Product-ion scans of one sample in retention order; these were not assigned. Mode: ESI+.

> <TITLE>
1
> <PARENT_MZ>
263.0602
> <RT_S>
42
picco 114.008 int. 1.00; picco 140.005 int. 0.71; picco 154.020 int. 0.34; picco 126.008 int. 0.33; picco 182.035 int. 0.24; picco 128.023 int. 0.22;
picco 105.002 int. 0.21; picco 208.997 int. 0.21; picco 190.987 int. 0.20; picco 149.011 int. 0.14; picco 100.011 int. 0.14; picco 168.017 int. 0.13;
picco 158.997 int. 0.13; picco 117.003 int. 0.12; picco 237.028 int. 0.11; picco 172.976 int. 0.11; picco 177.008 int. 0.10; picco 131.001 int. 0.10;
picco 163.007 int. 0.10; picco 91.005 int. 0.10; picco 144.982 int. 0.09; picco 227.007 int. 0.08; picco 219.017 int. 0.07; picco 95.999 int. 0.07;
picco 110.976 int. 0.07; picco 100.992 int. 0.07; picco 127.016 int. 0.06; picco 195.018 int. 0.06

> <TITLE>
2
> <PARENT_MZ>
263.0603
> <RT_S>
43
picco 114.008 int. 1.00; picco 140.005 int. 0.54; picco 154.021 int. 0.29; picco 126.008 int. 0.26; picco 208.998 int. 0.25; picco 128.023 int. 0.18;
picco 190.987 int. 0.18; picco 105.003 int. 0.16; picco 182.033 int. 0.13; picco 172.977 int. 0.13; picco 168.018 int. 0.13; picco 237.026 int. 0.13;
picco 100.010 int. 0.12; picco 149.011 int. 0.10; picco 117.001 int. 0.10; picco 95.998 int. 0.09; picco 177.007 int. 0.08; picco 191.023 int. 0.08;
picco 126.971 int. 0.07; picco 123.014 int. 0.07; picco 127.015 int. 0.06; picco 227.008 int. 0.06; picco 158.996 int. 0.06; picco 91.006 int. 0.06;
picco 163.007 int. 0.06; picco 131.001 int. 0.06; picco 173.011 int. 0.05; picco 148.976 int. 0.05

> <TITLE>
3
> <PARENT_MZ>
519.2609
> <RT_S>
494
picco 519.262 int. 1.00; picco 363.170 int. 0.14; picco 307.109 int. 0.10; picco 364.174 int. 0.09; picco 251.050 int. 0.07

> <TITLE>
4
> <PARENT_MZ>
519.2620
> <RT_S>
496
picco 519.260 int. 1.00; picco 363.175 int. 0.20; picco 307.108 int. 0.12; picco 251.047 int. 0.05; picco 419.240 int. 0.04

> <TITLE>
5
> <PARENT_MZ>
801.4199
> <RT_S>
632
picco 633.507 int. 1.00; picco 634.511 int. 0.42; picco 635.513 int. 0.10; picco 355.286 int. 0.07; picco 659.525 int. 0.06; picco 377.264 int. 0.06;
picco 523.473 int. 0.05; picco 545.455 int. 0.04; picco 383.309 int. 0.03; picco 405.303 int. 0.03; picco 636.516 int. 0.02; picco 524.480 int. 0.02;
picco 87.045 int. 0.02; picco 546.463 int. 0.02

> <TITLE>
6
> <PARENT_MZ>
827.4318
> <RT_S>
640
picco 659.522 int. 1.00; picco 660.525 int. 0.45; picco 661.528 int. 0.10; picco 355.286 int. 0.05; picco 549.489 int. 0.04; picco 356.293 int. 0.03;
picco 431.319 int. 0.03; picco 662.539 int. 0.03; picco 660.430 int. 0.02; picco 381.301 int. 0.02; picco 571.485 int. 0.02

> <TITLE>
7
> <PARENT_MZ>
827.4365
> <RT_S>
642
picco 659.523 int. 1.00; picco 660.526 int. 0.34; picco 661.528 int. 0.13; picco 549.488 int. 0.05; picco 377.268 int. 0.03; picco 355.280 int. 0.03;
picco 571.469 int. 0.03; picco 685.539 int. 0.03; picco 87.044 int. 0.03; picco 409.338 int. 0.03; picco 115.077 int. 0.02

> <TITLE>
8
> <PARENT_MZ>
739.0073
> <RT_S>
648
picco 739.005 int. 1.00; picco 496.331 int. 0.28; picco 612.418 int. 0.28; picco 117.091 int. 0.24; picco 554.871 int. 0.22; picco 641.438 int. 0.22;
picco 108.085 int. 0.21; picco 737.506 int. 0.20; picco 438.287 int. 0.20; picco 115.079 int. 0.20; picco 186.122 int. 0.19; picco 670.956 int. 0.18;
picco 380.247 int. 0.16; picco 473.972 int. 0.16; picco 175.137 int. 0.16; picco 525.850 int. 0.16; picco 583.395 int. 0.16; picco 563.376 int. 0.16;
picco 454.976 int. 0.15; picco 409.767 int. 0.15; picco 99.081 int. 0.14; picco 415.937 int. 0.14; picco 448.296 int. 0.14; picco 699.955 int. 0.14;
picco 554.374 int. 0.13; picco 512.683 int. 0.13; picco 679.464 int. 0.13; picco 474.306 int. 0.12

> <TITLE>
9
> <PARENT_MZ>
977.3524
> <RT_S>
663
picco 977.348 int. 1.00; picco 525.353 int. 0.11; picco 175.133 int. 0.10; picco 117.091 int. 0.10; picco 467.814 int. 0.10; picco 612.414 int. 0.09;
picco 583.897 int. 0.09; picco 699.479 int. 0.09; picco 157.124 int. 0.09; picco 496.326 int. 0.08; picco 670.953 int. 0.08; picco 969.671 int. 0.08;
picco 215.142 int. 0.07; picco 467.311 int. 0.07; picco 525.850 int. 0.07; picco 496.833 int. 0.07; picco 583.395 int. 0.07; picco 554.367 int. 0.06;
picco 612.918 int. 0.06; picco 670.451 int. 0.06; picco 853.587 int. 0.06; picco 729.001 int. 0.06; picco 99.082 int. 0.06; picco 247.830 int. 0.06;
picco 380.249 int. 0.06; picco 438.283 int. 0.06; picco 641.435 int. 0.05; picco 737.508 int. 0.05

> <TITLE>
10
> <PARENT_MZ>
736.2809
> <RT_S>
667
picco 467.309 int. 1.00; picco 612.413 int. 0.96; picco 409.269 int. 0.84; picco 554.373 int. 0.81; picco 496.327 int. 0.77; picco 554.873 int. 0.75;
picco 435.284 int. 0.66; picco 670.458 int. 0.65; picco 438.286 int. 0.64; picco 525.347 int. 0.58; picco 474.315 int. 0.55; picco 493.327 int. 0.55;
picco 380.245 int. 0.54; picco 454.971 int. 0.53; picco 415.938 int. 0.52; picco 117.092 int. 0.52; picco 583.395 int. 0.51; picco 473.979 int. 0.50;
picco 496.833 int. 0.49; picco 416.273 int. 0.48; picco 377.245 int. 0.46; picco 583.897 int. 0.46; picco 612.916 int. 0.45; picco 186.122 int. 0.44;
picco 641.432 int. 0.44; picco 512.679 int. 0.43; picco 493.999 int. 0.42; picco 447.299 int. 0.42

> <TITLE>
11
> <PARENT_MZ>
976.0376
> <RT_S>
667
picco 612.414 int. 1.00; picco 496.333 int. 0.92; picco 554.373 int. 0.89; picco 525.350 int. 0.88; picco 467.313 int. 0.78; picco 496.831 int. 0.78;
picco 117.091 int. 0.77; picco 186.125 int. 0.77; picco 438.289 int. 0.71; picco 157.122 int. 0.67; picco 670.459 int. 0.60; picco 409.264 int. 0.59;
picco 612.920 int. 0.57; picco 175.130 int. 0.56; picco 99.081 int. 0.55; picco 583.893 int. 0.54; picco 621.421 int. 0.49; picco 786.542 int. 0.48;
picco 409.771 int. 0.46; picco 467.808 int. 0.44; picco 583.397 int. 0.44; picco 584.400 int. 0.44; picco 215.144 int. 0.42; picco 233.179 int. 0.39;
picco 670.956 int. 0.37; picco 641.434 int. 0.36; picco 853.589 int. 0.36; picco 331.233 int. 0.35

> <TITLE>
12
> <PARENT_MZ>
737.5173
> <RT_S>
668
picco 438.286 int. 1.00; picco 554.367 int. 0.76; picco 612.416 int. 0.75; picco 583.390 int. 0.75; picco 467.312 int. 0.73; picco 525.356 int. 0.64;
picco 117.091 int. 0.63; picco 641.438 int. 0.58; picco 699.477 int. 0.57; picco 409.271 int. 0.55; picco 474.313 int. 0.54; picco 454.967 int. 0.52;
picco 496.335 int. 0.48; picco 435.285 int. 0.48; picco 670.956 int. 0.48; picco 555.372 int. 0.46; picco 175.134 int. 0.46; picco 186.123 int. 0.45;
picco 505.338 int. 0.45; picco 679.460 int. 0.44; picco 554.878 int. 0.44; picco 493.326 int. 0.42; picco 641.938 int. 0.42; picco 473.980 int. 0.41;
picco 584.392 int. 0.41; picco 612.917 int. 0.41; picco 583.900 int. 0.40; picco 467.817 int. 0.40

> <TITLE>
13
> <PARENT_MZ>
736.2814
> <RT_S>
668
picco 409.266 int. 1.00; picco 496.329 int. 1.00; picco 612.414 int. 0.96; picco 380.246 int. 0.84; picco 351.224 int. 0.81; picco 473.982 int. 0.75;
picco 467.309 int. 0.72; picco 554.372 int. 0.70; picco 525.353 int. 0.70; picco 454.963 int. 0.68; picco 409.773 int. 0.65; picco 474.312 int. 0.65;
picco 186.123 int. 0.64; picco 415.937 int. 0.64; picco 583.396 int. 0.62; picco 641.433 int. 0.60; picco 117.092 int. 0.59; picco 670.457 int. 0.58;
picco 493.663 int. 0.57; picco 641.938 int. 0.56; picco 396.925 int. 0.54; picco 435.286 int. 0.53; picco 583.893 int. 0.53; picco 438.787 int. 0.52;
picco 467.810 int. 0.51; picco 554.876 int. 0.49; picco 532.355 int. 0.47; picco 438.284 int. 0.46

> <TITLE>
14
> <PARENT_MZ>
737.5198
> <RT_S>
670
picco 438.290 int. 1.00; picco 525.354 int. 0.97; picco 447.292 int. 0.77; picco 554.370 int. 0.73; picco 467.309 int. 0.69; picco 670.455 int. 0.68;
picco 583.389 int. 0.67; picco 496.333 int. 0.66; picco 525.846 int. 0.60; picco 467.810 int. 0.59; picco 474.315 int. 0.58; picco 117.093 int. 0.54;
picco 435.285 int. 0.53; picco 641.434 int. 0.52; picco 670.956 int. 0.51; picco 438.792 int. 0.48; picco 583.898 int. 0.48; picco 233.177 int. 0.47;
picco 612.413 int. 0.47; picco 409.272 int. 0.46; picco 641.934 int. 0.45; picco 416.275 int. 0.42; picco 473.982 int. 0.40; picco 728.500 int. 0.40;
picco 612.911 int. 0.40; picco 175.133 int. 0.38; picco 513.008 int. 0.38; picco 728.997 int. 0.37

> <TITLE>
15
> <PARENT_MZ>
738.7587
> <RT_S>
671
picco 738.755 int. 1.00; picco 496.326 int. 0.10; picco 583.389 int. 0.10; picco 525.348 int. 0.09; picco 467.312 int. 0.09; picco 409.268 int. 0.09;
picco 554.370 int. 0.08; picco 670.451 int. 0.08; picco 447.297 int. 0.07; picco 583.895 int. 0.07; picco 641.432 int. 0.07; picco 525.855 int. 0.07;
picco 612.414 int. 0.07; picco 380.248 int. 0.07; picco 496.834 int. 0.07; picco 438.285 int. 0.06; picco 409.769 int. 0.06; picco 435.284 int. 0.06;
picco 699.482 int. 0.06; picco 554.870 int. 0.05; picco 175.134 int. 0.05; picco 670.956 int. 0.05; picco 117.092 int. 0.05; picco 641.941 int. 0.05;
picco 467.813 int. 0.04; picco 563.372 int. 0.04; picco 473.978 int. 0.04; picco 699.979 int. 0.04

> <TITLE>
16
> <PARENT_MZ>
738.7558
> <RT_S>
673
picco 738.757 int. 1.00; picco 583.391 int. 0.11; picco 525.350 int. 0.11; picco 554.873 int. 0.09; picco 496.330 int. 0.09; picco 525.853 int. 0.09;
picco 409.266 int. 0.09; picco 612.914 int. 0.08; picco 554.369 int. 0.07; picco 612.420 int. 0.07; picco 467.307 int. 0.07; picco 583.893 int. 0.07;
picco 447.295 int. 0.06; picco 380.247 int. 0.06; picco 175.132 int. 0.06; picco 435.286 int. 0.05; picco 389.253 int. 0.05; picco 438.286 int. 0.05;
picco 670.957 int. 0.05; picco 641.434 int. 0.05; picco 493.663 int. 0.05; picco 438.788 int. 0.05; picco 699.486 int. 0.05; picco 371.244 int. 0.05;
picco 621.414 int. 0.05; picco 505.333 int. 0.05; picco 351.223 int. 0.04; picco 117.091 int. 0.04

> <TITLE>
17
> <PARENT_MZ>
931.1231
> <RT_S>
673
picco 931.121 int. 1.00; picco 591.364 int. 0.06; picco 533.331 int. 0.05; picco 707.452 int. 0.05; picco 417.241 int. 0.05; picco 475.283 int. 0.05;
picco 823.534 int. 0.04; picco 649.416 int. 0.04; picco 650.422 int. 0.03; picco 929.146 int. 0.03; picco 157.121 int. 0.03; picco 200.124 int. 0.03;
picco 824.540 int. 0.03; picco 907.606 int. 0.03; picco 287.183 int. 0.03; picco 928.654 int. 0.03

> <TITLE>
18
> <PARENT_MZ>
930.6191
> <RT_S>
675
picco 930.617 int. 1.00; picco 928.149 int. 0.06; picco 475.284 int. 0.06; picco 591.383 int. 0.05; picco 765.491 int. 0.05; picco 649.405 int. 0.05;
picco 417.250 int. 0.05; picco 707.457 int. 0.04; picco 928.631 int. 0.04

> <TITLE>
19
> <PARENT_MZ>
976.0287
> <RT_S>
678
picco 670.456 int. 1.00; picco 438.287 int. 0.98; picco 467.310 int. 0.97; picco 554.876 int. 0.84; picco 612.417 int. 0.82; picco 554.378 int. 0.80;
picco 641.438 int. 0.76; picco 233.175 int. 0.71; picco 175.133 int. 0.70; picco 525.851 int. 0.70; picco 728.496 int. 0.68; picco 583.394 int. 0.67;
picco 969.665 int. 0.66; picco 496.338 int. 0.64; picco 583.899 int. 0.62; picco 699.477 int. 0.62; picco 758.514 int. 0.60; picco 409.272 int. 0.59;
picco 186.123 int. 0.58; picco 496.828 int. 0.51; picco 641.939 int. 0.51; picco 670.961 int. 0.51; picco 612.920 int. 0.50; picco 117.091 int. 0.49;
picco 525.352 int. 0.49; picco 737.487 int. 0.48; picco 679.459 int. 0.47; picco 728.997 int. 0.46

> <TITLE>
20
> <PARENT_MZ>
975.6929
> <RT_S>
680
picco 612.414 int. 1.00; picco 583.395 int. 0.87; picco 496.330 int. 0.84; picco 554.372 int. 0.74; picco 467.308 int. 0.72; picco 117.092 int. 0.69;
picco 641.437 int. 0.64; picco 911.631 int. 0.62; picco 670.458 int. 0.62; picco 186.124 int. 0.61; picco 670.956 int. 0.59; picco 438.292 int. 0.58;
picco 525.352 int. 0.57; picco 583.896 int. 0.56; picco 525.858 int. 0.54; picco 496.834 int. 0.46; picco 157.121 int. 0.46; picco 699.477 int. 0.46;
picco 786.546 int. 0.45; picco 758.020 int. 0.45; picco 157.104 int. 0.44; picco 409.769 int. 0.44; picco 641.944 int. 0.44; picco 699.969 int. 0.42;
picco 175.131 int. 0.42; picco 728.493 int. 0.41; picco 99.083 int. 0.39; picco 380.245 int. 0.39

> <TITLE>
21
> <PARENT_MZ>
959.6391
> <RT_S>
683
picco 959.640 int. 1.00; picco 175.133 int. 0.10; picco 117.093 int. 0.07; picco 591.377 int. 0.07; picco 137.108 int. 0.07; picco 157.120 int. 0.06;
picco 233.174 int. 0.06; picco 957.670 int. 0.06; picco 200.121 int. 0.05; picco 99.081 int. 0.05; picco 505.333 int. 0.05; picco 765.498 int. 0.05;
picco 186.122 int. 0.05; picco 707.462 int. 0.05; picco 291.219 int. 0.05; picco 673.544 int. 0.05; picco 108.086 int. 0.05; picco 166.128 int. 0.04;
picco 649.406 int. 0.04; picco 533.329 int. 0.04; picco 958.017 int. 0.04; picco 177.119 int. 0.04; picco 115.076 int. 0.03; picco 206.134 int. 0.03;
picco 674.532 int. 0.03; picco 823.540 int. 0.03; picco 417.249 int. 0.03; picco 937.138 int. 0.03

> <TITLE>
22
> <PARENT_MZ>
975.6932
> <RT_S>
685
picco 554.370 int. 1.00; picco 496.330 int. 0.90; picco 612.417 int. 0.75; picco 438.289 int. 0.66; picco 641.946 int. 0.65; picco 641.434 int. 0.56;
picco 409.269 int. 0.55; picco 117.094 int. 0.55; picco 670.459 int. 0.54; picco 175.133 int. 0.54; picco 525.852 int. 0.50; picco 525.353 int. 0.50;
picco 467.312 int. 0.48; picco 583.899 int. 0.47; picco 728.495 int. 0.45; picco 612.911 int. 0.42; picco 699.469 int. 0.41; picco 853.594 int. 0.41;
picco 157.104 int. 0.38; picco 157.122 int. 0.38; picco 757.526 int. 0.37; picco 583.389 int. 0.36; picco 351.227 int. 0.35; picco 496.836 int. 0.35;
picco 728.997 int. 0.34; picco 737.492 int. 0.32; picco 233.175 int. 0.32; picco 186.125 int. 0.29

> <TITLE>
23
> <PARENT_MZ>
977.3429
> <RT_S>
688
picco 977.346 int. 1.00; picco 525.349 int. 0.10; picco 583.390 int. 0.08; picco 612.418 int. 0.07; picco 583.894 int. 0.07; picco 496.331 int. 0.06;
picco 612.920 int. 0.06; picco 641.934 int. 0.06; picco 554.372 int. 0.06; picco 641.433 int. 0.06; picco 699.472 int. 0.06; picco 525.854 int. 0.06;
picco 409.268 int. 0.05; picco 438.289 int. 0.05; picco 467.309 int. 0.05; picco 911.626 int. 0.05; picco 670.953 int. 0.05; picco 117.093 int. 0.04;
picco 496.833 int. 0.04; picco 699.970 int. 0.03; picco 175.132 int. 0.03; picco 670.452 int. 0.03; picco 554.873 int. 0.03; picco 621.423 int. 0.03;
picco 351.222 int. 0.03; picco 728.501 int. 0.03; picco 563.378 int. 0.03; picco 380.248 int. 0.03

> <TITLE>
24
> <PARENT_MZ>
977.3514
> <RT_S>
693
picco 977.342 int. 1.00; picco 641.437 int. 0.12; picco 583.396 int. 0.10; picco 525.350 int. 0.09; picco 554.372 int. 0.09; picco 175.132 int. 0.08;
picco 525.850 int. 0.07; picco 496.328 int. 0.07; picco 117.093 int. 0.07; picco 467.311 int. 0.07; picco 612.409 int. 0.07; picco 438.288 int. 0.06;
picco 670.451 int. 0.06; picco 583.892 int. 0.06; picco 969.669 int. 0.06; picco 728.496 int. 0.06; picco 157.121 int. 0.06; picco 641.935 int. 0.06;
picco 496.833 int. 0.06; picco 554.866 int. 0.06; picco 699.971 int. 0.05; picco 467.807 int. 0.05; picco 911.622 int. 0.05; picco 215.144 int. 0.05;
picco 699.473 int. 0.05; picco 186.122 int. 0.05; picco 612.912 int. 0.05; picco 670.961 int. 0.05

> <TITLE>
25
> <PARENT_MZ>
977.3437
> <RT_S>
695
picco 977.346 int. 1.00; picco 496.330 int. 0.09; picco 554.372 int. 0.08; picco 233.174 int. 0.07; picco 467.308 int. 0.07; picco 670.454 int. 0.07;
picco 409.273 int. 0.06; picco 612.416 int. 0.06; picco 467.812 int. 0.06; picco 525.852 int. 0.06; picco 215.146 int. 0.05; picco 641.433 int. 0.05;
picco 157.104 int. 0.05; picco 969.674 int. 0.05; picco 438.286 int. 0.04; picco 699.482 int. 0.04; picco 157.124 int. 0.04; picco 117.094 int. 0.04;
picco 175.135 int. 0.04; picco 555.378 int. 0.04; picco 438.793 int. 0.04; picco 583.398 int. 0.04; picco 380.246 int. 0.04; picco 641.929 int. 0.03;
picco 496.829 int. 0.03; picco 525.347 int. 0.03; picco 671.457 int. 0.03; picco 99.081 int. 0.03

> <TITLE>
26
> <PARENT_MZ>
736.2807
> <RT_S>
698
picco 409.268 int. 1.00; picco 438.289 int. 0.97; picco 380.246 int. 0.79; picco 467.310 int. 0.74; picco 612.412 int. 0.72; picco 641.436 int. 0.71;
picco 473.980 int. 0.68; picco 525.352 int. 0.66; picco 435.285 int. 0.65; picco 583.392 int. 0.64; picco 416.275 int. 0.59; picco 493.331 int. 0.58;
picco 496.332 int. 0.58; picco 474.315 int. 0.57; picco 612.919 int. 0.52; picco 438.790 int. 0.51; picco 493.659 int. 0.51; picco 554.372 int. 0.50;
picco 467.810 int. 0.49; picco 415.939 int. 0.47; picco 447.293 int. 0.44; picco 583.893 int. 0.42; picco 699.475 int. 0.41; picco 554.874 int. 0.41;
picco 389.253 int. 0.37; picco 409.768 int. 0.35; picco 641.935 int. 0.35; picco 357.899 int. 0.33

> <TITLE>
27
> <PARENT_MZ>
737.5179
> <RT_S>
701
picco 583.393 int. 1.00; picco 670.453 int. 0.73; picco 438.292 int. 0.72; picco 496.334 int. 0.71; picco 525.853 int. 0.71; picco 409.264 int. 0.68;
picco 737.516 int. 0.64; picco 612.411 int. 0.64; picco 467.307 int. 0.62; picco 699.475 int. 0.61; picco 525.357 int. 0.57; picco 554.374 int. 0.55;
picco 641.433 int. 0.55; picco 389.255 int. 0.55; picco 447.291 int. 0.55; picco 473.982 int. 0.54; picco 409.768 int. 0.51; picco 554.879 int. 0.50;
picco 438.790 int. 0.50; picco 496.830 int. 0.47; picco 583.896 int. 0.46; picco 380.250 int. 0.45; picco 612.921 int. 0.44; picco 117.091 int. 0.43;
picco 474.311 int. 0.43; picco 454.969 int. 0.42; picco 641.937 int. 0.42; picco 435.289 int. 0.40

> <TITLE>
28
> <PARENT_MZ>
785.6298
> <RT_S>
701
picco 785.626 int. 1.00; picco 487.377 int. 0.13; picco 645.510 int. 0.10; picco 646.515 int. 0.07; picco 488.382 int. 0.05; picco 739.490 int. 0.03;
picco 738.752 int. 0.03; picco 673.541 int. 0.03

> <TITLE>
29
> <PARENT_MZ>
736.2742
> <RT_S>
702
picco 438.286 int. 1.00; picco 467.310 int. 0.82; picco 496.329 int. 0.81; picco 435.288 int. 0.81; picco 554.375 int. 0.79; picco 380.245 int. 0.76;
picco 583.393 int. 0.72; picco 415.937 int. 0.72; picco 641.434 int. 0.70; picco 493.331 int. 0.64; picco 525.351 int. 0.62; picco 612.417 int. 0.61;
picco 583.893 int. 0.59; picco 409.268 int. 0.57; picco 670.455 int. 0.56; picco 409.767 int. 0.55; picco 474.316 int. 0.53; picco 447.294 int. 0.52;
picco 454.969 int. 0.51; picco 467.811 int. 0.44; picco 117.091 int. 0.44; picco 554.875 int. 0.43; picco 473.981 int. 0.41; picco 641.935 int. 0.41;
picco 351.228 int. 0.41; picco 377.245 int. 0.40; picco 438.792 int. 0.39; picco 729.001 int. 0.38

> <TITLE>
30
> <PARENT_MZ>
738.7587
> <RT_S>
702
picco 738.759 int. 1.00; picco 496.332 int. 0.10; picco 525.348 int. 0.08; picco 438.287 int. 0.08; picco 467.312 int. 0.07; picco 473.979 int. 0.07;
picco 554.370 int. 0.06; picco 641.440 int. 0.06; picco 670.454 int. 0.06; picco 583.390 int. 0.06; picco 612.408 int. 0.06; picco 409.268 int. 0.06;
picco 435.289 int. 0.05; picco 583.891 int. 0.05; picco 380.246 int. 0.05; picco 641.935 int. 0.05; picco 612.917 int. 0.05; picco 699.476 int. 0.04;
picco 496.830 int. 0.04; picco 447.297 int. 0.04; picco 554.877 int. 0.04; picco 389.253 int. 0.04; picco 351.228 int. 0.04; picco 679.464 int. 0.04;
picco 670.955 int. 0.04; picco 699.975 int. 0.04; picco 313.200 int. 0.03; picco 415.938 int. 0.03

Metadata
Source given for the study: food metagenome
MS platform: maXis
Study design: A large collection of diverse food and beverage samples analysed by untargeted LC-MS/MS under the Global FoodOmics protocol. The data are used to build a food chemical inventory and molecular family trees (Qemistree). There is no experimental intervention.
Method: dilution 1x
Material: Newtons Folly cider
Study: GFOP - subsets - Qemistree
Keywords: food, global foodomics
